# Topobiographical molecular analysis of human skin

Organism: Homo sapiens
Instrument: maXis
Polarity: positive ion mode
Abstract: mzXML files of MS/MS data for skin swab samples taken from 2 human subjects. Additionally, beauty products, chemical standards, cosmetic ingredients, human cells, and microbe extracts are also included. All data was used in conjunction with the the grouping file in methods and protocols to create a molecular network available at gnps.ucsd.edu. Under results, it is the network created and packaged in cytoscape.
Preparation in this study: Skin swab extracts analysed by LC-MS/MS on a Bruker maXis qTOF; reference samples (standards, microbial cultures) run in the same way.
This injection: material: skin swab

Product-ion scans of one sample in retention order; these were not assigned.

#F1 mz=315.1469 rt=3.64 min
# m/z, Height [%]
313.159, 11
260.088, 8
241.085, 7
228.192, 8
181.088, 8
167.104, 7
150.064, 31
149.059, 100
142.980, 8
137.098, 8
125.095, 7
110.070, 7
105.033, 47
85.909, 8

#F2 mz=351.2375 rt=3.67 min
# m/z, Height [%]
349.197, 100
349.157, 60
319.110, 29
269.105, 27
220.031, 29
217.152, 26
205.983, 24
183.098, 28
171.124, 24
167.108, 46
161.097, 24
145.053, 26
129.062, 27
123.073, 25

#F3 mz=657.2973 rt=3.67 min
# m/z, Height [%]
465.459, 10
353.211, 13
344.102, 12
343.155, 11
343.099, 40
321.146, 13
287.163, 11
283.083, 11
281.175, 10
241.070, 12
182.052, 13
181.049, 100
128.104, 10
111.042, 10

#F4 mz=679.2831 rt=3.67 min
# m/z, Height [%]
640.899, 7
574.694, 8
440.116, 7
367.138, 9
366.190, 8
366.139, 21
365.136, 100
351.209, 9
338.112, 9
337.104, 63
253.126, 8
142.078, 9
127.071, 12
117.070, 9

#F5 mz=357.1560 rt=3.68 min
# m/z, Height [%]
355.278, 13
341.200, 10
337.152, 9
307.099, 17
279.177, 9
279.098, 18
273.066, 9
261.093, 9
209.122, 9
201.067, 12
163.077, 100
125.102, 11
105.034, 23
96.087, 9

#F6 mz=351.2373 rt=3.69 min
# m/z, Height [%]
349.199, 100
320.137, 10
293.144, 12
272.094, 11
271.131, 10
263.095, 15
233.160, 10
227.061, 12
226.130, 11
195.098, 14
171.119, 10
158.074, 10
151.094, 17
123.039, 16

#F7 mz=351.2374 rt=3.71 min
# m/z, Height [%]
349.197, 100
349.160, 23
348.207, 15
333.300, 17
331.205, 14
289.178, 14
287.177, 14
237.104, 16
217.163, 14
195.057, 14
181.040, 14
173.052, 14
155.109, 14
105.029, 14

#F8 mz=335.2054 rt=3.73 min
# m/z, Height [%]
333.307, 34
333.171, 76
313.079, 34
299.192, 64
274.144, 34
252.093, 41
243.201, 34
234.119, 34
234.095, 40
209.093, 33
197.087, 40
151.062, 67
150.061, 69
149.060, 100

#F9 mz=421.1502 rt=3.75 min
# m/z, Height [%]
419.239, 7
324.093, 4
240.066, 13
235.130, 4
224.052, 4
223.058, 13
222.057, 100

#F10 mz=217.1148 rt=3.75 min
# m/z, Height [%]
213.077, 6
204.078, 7
202.073, 7
201.080, 15
200.073, 92
197.010, 6
196.053, 6
184.076, 7
156.021, 15
155.017, 100
130.079, 6
114.969, 6
105.031, 7
91.054, 10

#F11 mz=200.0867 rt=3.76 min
# m/z, Height [%]
157.014, 6
156.019, 11
155.016, 100
105.033, 5
92.059, 5
91.054, 38

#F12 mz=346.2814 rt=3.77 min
# m/z, Height [%]
311.224, 100
293.210, 63
291.196, 15
291.156, 16
276.203, 18
275.199, 21
212.176, 13
211.169, 62
207.134, 17
193.160, 13
169.121, 17
164.078, 28
163.071, 52
105.034, 20

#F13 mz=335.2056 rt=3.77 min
# m/z, Height [%]
313.150, 47
312.092, 40
290.183, 42
277.139, 39
214.085, 39
171.103, 49
166.084, 40
150.063, 63
149.061, 100
123.045, 82
121.083, 44
120.963, 54
105.064, 40
105.033, 70

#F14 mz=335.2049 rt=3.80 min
# m/z, Height [%]
333.211, 44
333.171, 80
298.190, 56
277.138, 59
222.812, 44
203.088, 44
181.097, 43
177.087, 44
175.112, 56
173.140, 52
151.069, 59
150.061, 98
149.057, 100
131.035, 46

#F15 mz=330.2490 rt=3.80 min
# m/z, Height [%]
305.084, 10
296.195, 20
295.191, 73
277.180, 10
231.223, 10
210.118, 14
209.117, 75
199.130, 10
186.069, 10
150.062, 20
149.058, 100
125.059, 15
106.038, 10
105.033, 43

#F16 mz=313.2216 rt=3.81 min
# m/z, Height [%]
233.056, 9
217.151, 12
209.119, 19
202.168, 10
197.112, 10
170.093, 11
163.070, 10
149.060, 100
145.099, 9
127.110, 18
125.095, 10
109.099, 16
107.085, 18
105.033, 45

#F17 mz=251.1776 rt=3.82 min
# m/z, Height [%]
249.146, 100
235.162, 47
227.041, 40
222.116, 39
215.098, 35
178.091, 39
166.095, 44
161.091, 63
151.052, 37
147.120, 37
145.101, 37
141.098, 45
133.103, 55
111.044, 39

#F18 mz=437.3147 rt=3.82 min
# m/z, Height [%]
435.267, 73
435.235, 100
415.134, 32
295.200, 29
236.098, 32
227.121, 29
225.119, 28
223.079, 30
221.070, 37
177.090, 28
121.101, 28
121.033, 29
107.066, 30
99.045, 29

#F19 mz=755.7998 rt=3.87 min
# m/z, Height [%]
747.904, 60
728.401, 58
726.929, 61
674.333, 74
653.861, 58
520.816, 79
297.159, 71
248.159, 73
243.136, 64
215.142, 74
201.125, 81
186.124, 63
141.098, 63
129.104, 100

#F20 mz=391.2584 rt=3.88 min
# m/z, Height [%]
389.191, 8
375.215, 8
374.227, 10
373.222, 100
356.214, 10
355.210, 23
327.173, 8
246.135, 10
245.137, 21
231.122, 30
227.129, 15
213.110, 10
189.111, 12
157.085, 10

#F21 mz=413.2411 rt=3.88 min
# m/z, Height [%]
411.160, 95
379.247, 100
351.077, 49
341.209, 47
315.155, 47
296.099, 53
259.111, 47
195.110, 47
191.072, 58
183.139, 49
161.135, 45
129.094, 51
99.086, 45
97.062, 84

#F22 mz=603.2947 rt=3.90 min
# m/z, Height [%]
366.137, 20
365.136, 100
262.116, 6
261.111, 13

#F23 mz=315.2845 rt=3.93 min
# m/z, Height [%]
213.203, 20
212.200, 100
150.064, 6
149.059, 55
105.034, 12

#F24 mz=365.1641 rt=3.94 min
# m/z, Height [%]
363.213, 100
363.173, 66
283.161, 47
275.113, 51
243.101, 89
223.171, 47
217.118, 53
210.092, 64
169.099, 51
157.096, 47
123.047, 53
121.064, 47
105.070, 47
103.076, 47

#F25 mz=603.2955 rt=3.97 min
# m/z, Height [%]
367.140, 9
366.139, 27
365.137, 100
262.117, 4
261.109, 22

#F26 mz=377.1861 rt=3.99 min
# m/z, Height [%]
313.099, 5
295.087, 9
260.098, 8
259.106, 14
258.101, 100
215.020, 4
179.002, 4
105.035, 7

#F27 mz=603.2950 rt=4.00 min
# m/z, Height [%]
366.139, 23
365.136, 100
261.108, 29

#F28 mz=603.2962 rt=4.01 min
# m/z, Height [%]
584.463, 4
367.142, 9
366.140, 31
365.136, 100
262.117, 6
261.109, 35

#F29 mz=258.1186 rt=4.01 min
# m/z, Height [%]
256.271, 7
240.191, 6
240.132, 12
239.127, 62
225.082, 7
224.090, 6
199.060, 6
197.019, 6
164.079, 14
163.075, 100
137.101, 7
117.089, 11
112.052, 7
105.034, 58

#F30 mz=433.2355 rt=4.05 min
# m/z, Height [%]
431.232, 92
401.218, 100
378.278, 70
314.150, 58
312.163, 72
309.113, 54
296.089, 58
261.111, 56
215.130, 58
205.079, 54
173.079, 76
127.073, 74
113.060, 82
111.041, 70

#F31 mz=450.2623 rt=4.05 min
# m/z, Height [%]
448.298, 13
447.290, 13
434.208, 43
433.206, 100
431.198, 14
389.175, 12
377.189, 12
331.676, 12
309.159, 12
245.143, 14
216.089, 13
208.146, 12
155.070, 32
127.071, 12

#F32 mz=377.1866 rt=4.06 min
# m/z, Height [%]
295.086, 7
277.071, 5
259.105, 5
258.101, 100
197.081, 5
179.000, 5
105.034, 5

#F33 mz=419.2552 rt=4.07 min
# m/z, Height [%]
402.219, 16
401.216, 100
387.236, 10
383.203, 29
245.138, 34
231.124, 19
228.129, 13
227.128, 61
217.145, 7
214.113, 8
213.112, 26
189.112, 10
171.102, 9
125.094, 14

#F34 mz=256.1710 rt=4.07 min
# m/z, Height [%]
239.127, 5
215.022, 4
197.082, 6
164.079, 15
163.076, 100
117.091, 10
105.034, 23

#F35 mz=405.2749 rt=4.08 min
# m/z, Height [%]
388.240, 31
387.236, 100
371.201, 11
369.226, 45
246.143, 12
245.138, 93
227.128, 39
218.151, 10
217.143, 67
189.112, 17
171.100, 22
135.083, 8
125.096, 16
107.086, 17

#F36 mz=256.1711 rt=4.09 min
# m/z, Height [%]
164.080, 11
163.075, 100
159.063, 4
123.044, 4
117.090, 14
105.034, 18

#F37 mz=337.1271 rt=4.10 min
# m/z, Height [%]
335.220, 72
335.188, 100
282.139, 46
278.079, 39
237.165, 35
223.020, 36
209.128, 39
207.097, 35
205.153, 35
159.116, 33
137.097, 68
135.080, 35
125.100, 33
112.991, 35

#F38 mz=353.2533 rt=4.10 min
# m/z, Height [%]
351.213, 100
308.013, 31
273.194, 31
256.115, 37
251.078, 34
240.191, 37
221.129, 37
205.042, 31
204.195, 34
197.017, 31
191.148, 36
186.056, 40
165.100, 36
100.964, 34

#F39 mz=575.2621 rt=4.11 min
# m/z, Height [%]
573.314, 10
432.248, 7
366.142, 7
365.135, 15
340.075, 8
339.111, 7
338.109, 20
337.201, 12
337.103, 100
335.180, 7
264.173, 6
262.113, 11
261.109, 44
108.089, 7

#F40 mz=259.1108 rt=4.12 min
# m/z, Height [%]
247.086, 12
229.100, 11
225.153, 12
212.207, 12
200.173, 34
199.169, 100
164.082, 22
163.079, 23
161.096, 11
145.128, 12
136.069, 10
135.120, 18
116.069, 12
106.086, 22

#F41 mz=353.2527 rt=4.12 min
# m/z, Height [%]
351.213, 100
333.204, 13
316.749, 12
289.168, 13
258.072, 15
257.147, 12
227.127, 15
195.080, 14
179.000, 12
175.148, 16
169.050, 12
168.113, 15
146.063, 12
141.091, 14

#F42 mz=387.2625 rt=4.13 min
# m/z, Height [%]
385.222, 61
371.199, 41
369.229, 75
318.120, 39
313.201, 45
307.145, 41
245.138, 52
222.094, 41
189.114, 100
181.046, 46
171.100, 78
149.059, 72
143.106, 67
125.097, 83

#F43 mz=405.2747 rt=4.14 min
# m/z, Height [%]
389.247, 7
388.241, 20
387.237, 100
370.233, 5
369.228, 24
246.142, 5
245.138, 33
228.134, 5
227.129, 19
217.143, 27
189.116, 7
171.101, 13
143.106, 5
125.098, 6

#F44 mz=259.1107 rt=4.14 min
# m/z, Height [%]
257.247, 77
223.076, 54
213.187, 56
208.180, 54
202.044, 52
199.167, 100
197.006, 58
192.084, 50
164.079, 79
123.115, 50
119.089, 54
117.091, 48
106.088, 60
105.035, 48

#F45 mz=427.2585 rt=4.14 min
# m/z, Height [%]
425.253, 100
407.288, 19
395.300, 20
395.273, 22
389.251, 19
369.186, 19
365.137, 18
359.272, 29
337.133, 18
233.077, 18
189.064, 21
161.015, 18
149.063, 17
125.060, 20

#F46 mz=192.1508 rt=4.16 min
# m/z, Height [%]
189.078, 11
158.077, 12
157.064, 12
149.099, 11
145.101, 11
139.984, 11
136.111, 10
133.100, 18
119.049, 100
109.025, 11
107.085, 12
100.076, 11
92.054, 10
91.053, 13

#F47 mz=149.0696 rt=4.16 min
# m/z, Height [%]
147.110, 15
130.008, 17
124.015, 17
123.082, 15
121.064, 15
121.030, 17
105.052, 18
105.035, 100
104.948, 18

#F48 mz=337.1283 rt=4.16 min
# m/z, Height [%]
335.171, 100
331.155, 44
330.190, 60
325.843, 46
301.226, 48
267.057, 42
251.128, 52
234.123, 58
178.088, 46
128.050, 48
125.098, 50
113.060, 46
103.054, 44
97.060, 42

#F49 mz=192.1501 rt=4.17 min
# m/z, Height [%]
169.974, 16
164.016, 14
157.026, 15
155.104, 26
140.988, 14
135.120, 15
133.100, 26
129.090, 14
121.098, 16
120.054, 37
119.090, 14
119.050, 100
105.072, 13
105.034, 15

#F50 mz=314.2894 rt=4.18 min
# m/z, Height [%]
295.224, 8
277.181, 11
260.233, 11
251.137, 8
197.020, 8
172.132, 10
171.976, 7
169.058, 8
149.060, 100
133.103, 9
125.982, 9
110.101, 8
106.036, 10
105.033, 58

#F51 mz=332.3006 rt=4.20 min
# m/z, Height [%]
314.270, 27
299.059, 12
279.782, 10
279.267, 11
247.093, 9
231.099, 9
222.118, 9
183.101, 10
152.061, 9
150.062, 22
149.060, 100
129.072, 9
106.041, 10
105.034, 25

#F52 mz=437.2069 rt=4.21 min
# m/z, Height [%]
435.273, 24
435.233, 18
419.288, 10
419.235, 9
378.163, 21
377.156, 100
353.238, 14
317.130, 9
275.179, 8
236.141, 10
235.133, 27
219.091, 10
158.104, 8
109.069, 8

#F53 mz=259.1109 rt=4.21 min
# m/z, Height [%]
257.242, 56
257.166, 74
251.115, 74
225.160, 81
219.056, 85
197.009, 81
164.079, 100
163.149, 78
163.075, 74
154.093, 89
146.966, 74
145.017, 70
141.095, 74
105.033, 74

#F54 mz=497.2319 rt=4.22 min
# m/z, Height [%]
495.337, 7
495.280, 12
495.240, 9
443.208, 6
437.175, 9
340.133, 6
317.148, 7
262.115, 7
261.109, 100
260.099, 20
259.093, 94
115.099, 7
111.082, 6
111.046, 6

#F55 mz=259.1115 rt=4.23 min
# m/z, Height [%]
257.250, 83
256.042, 78
250.096, 68
246.103, 62
245.141, 78
245.106, 100
231.066, 65
229.074, 88
226.079, 68
167.001, 62
163.075, 68
151.072, 62
148.956, 62
119.090, 95

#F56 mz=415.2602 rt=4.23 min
# m/z, Height [%]
398.231, 24
397.223, 27
379.243, 16
262.112, 20
261.113, 21
259.091, 34
228.131, 14
227.127, 100
203.108, 13
189.111, 53
171.102, 43
153.110, 14
125.097, 22
101.099, 13

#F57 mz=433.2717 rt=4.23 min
# m/z, Height [%]
417.237, 5
416.236, 14
415.232, 62
398.231, 6
397.224, 20
247.144, 4
246.143, 9
245.138, 100
228.129, 7
227.128, 78
189.116, 7
171.102, 8
125.096, 7
107.085, 6

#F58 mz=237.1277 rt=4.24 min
# m/z, Height [%]
229.075, 9
227.069, 8
201.104, 6
197.120, 6
169.063, 7
165.028, 7
164.080, 8
163.075, 100
157.056, 6
117.089, 5
115.075, 24
115.054, 5
105.034, 41
97.065, 9

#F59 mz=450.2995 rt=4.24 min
# m/z, Height [%]
448.246, 4
417.237, 5
416.235, 15
415.233, 60
398.221, 9
397.224, 23
263.146, 4
246.142, 15
245.138, 100
228.136, 5
227.129, 47
189.056, 6
125.095, 5
97.103, 5

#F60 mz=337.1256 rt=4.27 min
# m/z, Height [%]
335.218, 100
335.144, 22
319.262, 21
308.174, 21
287.200, 22
236.168, 22
223.129, 21
182.088, 26
179.109, 21
168.959, 20
163.111, 22
149.058, 25
141.035, 21
125.093, 21

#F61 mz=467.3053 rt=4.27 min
# m/z, Height [%]
465.293, 31
465.241, 100
465.213, 42
433.252, 27
381.691, 27
375.659, 27
359.192, 28
314.157, 28
284.142, 29
283.188, 31
261.112, 38
193.022, 25
149.060, 28
119.090, 27

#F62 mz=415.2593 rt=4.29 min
# m/z, Height [%]
399.235, 34
398.230, 14
397.267, 20
397.217, 41
381.223, 14
379.245, 15
349.250, 11
261.105, 22
228.131, 18
227.128, 100
189.110, 39
171.103, 22
153.095, 21
133.084, 12

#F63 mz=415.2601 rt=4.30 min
# m/z, Height [%]
404.181, 10
398.225, 13
397.221, 36
261.104, 21
227.129, 100
193.125, 20
190.108, 13
189.113, 37
173.134, 17
171.102, 35
153.088, 15
143.107, 11
125.096, 40
97.100, 16

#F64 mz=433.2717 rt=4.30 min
# m/z, Height [%]
416.235, 16
415.232, 100
398.223, 7
397.223, 28
246.143, 5
245.139, 41
228.130, 12
227.129, 77
189.114, 8
171.103, 6
125.095, 7

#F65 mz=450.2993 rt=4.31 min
# m/z, Height [%]
447.240, 8
431.204, 9
416.236, 16
415.232, 100
398.223, 10
397.222, 23
342.687, 7
246.145, 8
245.137, 19
228.128, 10
227.128, 56
125.093, 10
107.085, 14
97.106, 7

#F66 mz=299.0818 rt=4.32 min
# m/z, Height [%]
283.047, 47
281.211, 32
281.050, 98
275.253, 29
267.004, 28
258.250, 41
257.245, 63
229.005, 29
225.045, 28
190.999, 27
187.020, 25
163.075, 29
108.053, 29
107.048, 100

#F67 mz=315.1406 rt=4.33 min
# m/z, Height [%]
313.153, 6
297.150, 9
273.099, 7
271.095, 6
265.071, 9
221.070, 7
151.062, 10
151.009, 7
150.062, 19
149.060, 100
137.063, 6
131.085, 7
107.049, 20
105.032, 24

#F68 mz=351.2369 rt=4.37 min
# m/z, Height [%]
349.202, 100
329.114, 30
296.254, 30
275.129, 29
261.170, 29
247.124, 31
231.142, 31
209.076, 39
204.104, 29
203.111, 34
155.109, 31
150.072, 32
135.113, 48
97.064, 29

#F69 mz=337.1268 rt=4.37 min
# m/z, Height [%]
335.220, 37
335.184, 100
303.158, 29
295.187, 28
280.092, 21
275.202, 21
267.213, 21
238.109, 21
209.151, 31
181.134, 26
174.063, 21
166.059, 21
128.122, 22
119.044, 21

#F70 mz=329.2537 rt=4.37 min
# m/z, Height [%]
311.217, 29
294.219, 19
293.212, 52
291.189, 23
275.200, 16
209.150, 16
195.135, 21
158.125, 16
157.123, 32
155.107, 21
149.096, 19
149.060, 100
107.086, 21
105.035, 36

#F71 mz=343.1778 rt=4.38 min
# m/z, Height [%]
327.211, 7
323.250, 5
311.214, 6
293.211, 5
256.102, 5
246.097, 5
211.137, 4
183.141, 4
164.082, 12
163.075, 100
135.120, 4
128.116, 5
123.082, 9
105.033, 44

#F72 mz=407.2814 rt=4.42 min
# m/z, Height [%]
405.229, 56
404.330, 83
401.479, 56
388.229, 58
371.241, 79
371.184, 50
369.238, 50
273.095, 50
251.194, 50
240.160, 62
163.119, 54
139.050, 100
123.120, 58
121.037, 77

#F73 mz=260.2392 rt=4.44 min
# m/z, Height [%]
255.133, 20
243.149, 20
242.207, 16
219.180, 19
213.971, 18
199.170, 71
198.188, 17
197.132, 20
186.091, 20
158.105, 18
156.071, 15
155.101, 15
107.089, 17
106.087, 100

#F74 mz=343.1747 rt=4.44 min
# m/z, Height [%]
333.173, 5
329.103, 5
304.159, 5
247.140, 5
164.079, 21
163.075, 100
155.101, 5
146.073, 5
119.090, 5
111.084, 5
106.085, 4
106.037, 10
105.033, 51
97.066, 5

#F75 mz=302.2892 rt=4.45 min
# m/z, Height [%]
284.258, 13
267.250, 22
266.248, 100
264.231, 8
248.056, 6
238.997, 6
237.240, 10
236.238, 7
234.223, 7
183.174, 7
152.157, 6
148.050, 6
111.082, 6
99.079, 6

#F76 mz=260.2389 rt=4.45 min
# m/z, Height [%]
245.180, 32
241.206, 23
241.178, 26
221.103, 24
208.220, 30
200.167, 23
199.169, 100
174.063, 23
150.972, 26
139.108, 23
139.004, 25
137.096, 24
117.057, 24
106.086, 64

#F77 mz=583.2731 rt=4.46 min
# m/z, Height [%]
581.692, 100
581.220, 80
580.372, 78
565.787, 70
479.086, 68
472.119, 68
412.154, 73
224.069, 65
209.044, 65
177.109, 100
175.095, 70
159.083, 73
149.102, 65
124.077, 65

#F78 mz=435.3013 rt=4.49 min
# m/z, Height [%]
433.259, 100
433.231, 61
388.174, 27
337.203, 28
337.163, 31
312.225, 27
234.082, 27
227.124, 45
197.118, 27
175.050, 35
146.025, 28
123.067, 27
109.100, 40
96.056, 30

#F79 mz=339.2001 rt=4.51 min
# m/z, Height [%]
337.233, 7
337.199, 7
337.103, 100
306.160, 5
299.138, 5
229.079, 5
229.019, 5
205.167, 5
201.985, 5
201.217, 5
165.138, 5
127.116, 6
95.015, 5
91.055, 5

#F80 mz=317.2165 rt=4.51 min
# m/z, Height [%]
255.164, 11
241.005, 10
231.178, 10
208.929, 10
153.127, 17
150.064, 21
149.059, 100
129.053, 15
113.096, 12
111.044, 10
107.087, 10
105.034, 37
101.061, 11
97.062, 10

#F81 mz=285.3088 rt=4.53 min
# m/z, Height [%]
241.235, 20
240.231, 100
109.100, 6

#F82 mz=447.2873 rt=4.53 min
# m/z, Height [%]
430.251, 15
429.247, 100
413.250, 13
412.245, 19
411.237, 29
259.152, 48
246.147, 20
245.138, 18
241.144, 47
227.132, 21
203.134, 14
149.061, 23
149.023, 16
105.033, 13

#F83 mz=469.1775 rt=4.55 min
# m/z, Height [%]
467.262, 33
466.251, 91
425.200, 31
418.267, 29
416.760, 31
391.094, 29
361.098, 29
323.079, 29
316.093, 29
261.107, 100
233.077, 68
158.072, 40
132.086, 31
107.085, 33

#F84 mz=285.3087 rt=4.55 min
# m/z, Height [%]
268.147, 4
242.243, 6
241.235, 20
240.232, 100
238.028, 4
97.065, 4

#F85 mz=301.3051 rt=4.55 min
# m/z, Height [%]
254.249, 4
241.235, 15
240.232, 100
113.060, 6

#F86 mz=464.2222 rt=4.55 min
# m/z, Height [%]
447.303, 20
429.253, 26
341.107, 41
332.198, 19
315.127, 18
237.087, 25
193.085, 25
165.092, 17
150.130, 21
149.060, 100
149.024, 29
139.115, 17
135.082, 17
105.031, 30

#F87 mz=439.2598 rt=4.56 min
# m/z, Height [%]
436.282, 91
422.200, 55
421.181, 60
316.179, 57
283.155, 100
277.810, 53
247.133, 96
233.071, 53
227.136, 53
219.076, 64
217.141, 53
212.091, 60
197.009, 53
135.117, 49

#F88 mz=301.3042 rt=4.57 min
# m/z, Height [%]
282.145, 4
281.165, 4
265.173, 4
241.234, 14
240.233, 100
121.099, 5

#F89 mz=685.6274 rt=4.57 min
# m/z, Height [%]
631.347, 5
365.274, 10
345.306, 6
344.298, 20
343.296, 100
241.235, 19
240.232, 79
210.153, 5
207.129, 5
195.107, 5
183.171, 5
136.076, 9
123.115, 5
123.040, 5

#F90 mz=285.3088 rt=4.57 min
# m/z, Height [%]
283.156, 39
245.146, 16
241.239, 20
240.232, 100
232.177, 14
219.097, 16
213.053, 14
209.133, 18
201.189, 16
187.164, 14
121.103, 19
113.056, 18
106.087, 18
103.076, 31

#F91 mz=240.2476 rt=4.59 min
# m/z, Height [%]
230.076, 11
221.038, 8
218.133, 8
184.181, 9
178.118, 8
177.066, 8
164.078, 8
163.947, 10
163.074, 100
125.993, 8
123.121, 9
121.101, 12
117.090, 9
105.033, 70
